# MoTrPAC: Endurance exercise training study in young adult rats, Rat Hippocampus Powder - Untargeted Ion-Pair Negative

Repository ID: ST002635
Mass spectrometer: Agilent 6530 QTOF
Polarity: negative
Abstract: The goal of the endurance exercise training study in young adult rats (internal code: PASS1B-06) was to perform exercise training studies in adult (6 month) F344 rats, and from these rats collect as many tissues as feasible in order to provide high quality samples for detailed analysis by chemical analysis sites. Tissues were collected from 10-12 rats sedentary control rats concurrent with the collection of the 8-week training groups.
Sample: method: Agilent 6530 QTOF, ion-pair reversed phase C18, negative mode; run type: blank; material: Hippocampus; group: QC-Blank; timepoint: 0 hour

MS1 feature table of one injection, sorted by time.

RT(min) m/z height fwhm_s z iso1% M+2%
17.40 773.593 1.0e3 8 - - -
17.40 759.648 7.3e2 7 - - -
17.42 328.199 1.4e3 11 - - -
17.42 893.642 9.0e2 7 - - -
17.42 1020.562 8.8e2 14 - - -
17.42 377.191 7.7e2 10 - - -
17.43 777.590 1.2e3 8 - - -
17.43 935.530 1.0e3 7 - - -
17.43 913.592 9.3e2 5 - - -
17.43 352.247 8.9e2 12 - - -
17.43 715.622 8.8e2 9 - - -
17.43 1028.541 6.9e2 4 - - -
17.43 798.543 6.7e2 8 - - -
17.45 850.557 1.7e3 8 - - -
17.45 775.583 1.3e3 5 - - -
17.45 928.609 6.7e2 7 - - -
17.45 653.031 6.6e2 11 - - -
17.47 969.535 2.0e3 10 - - -
17.47 898.606 1.4e3 7 - - -
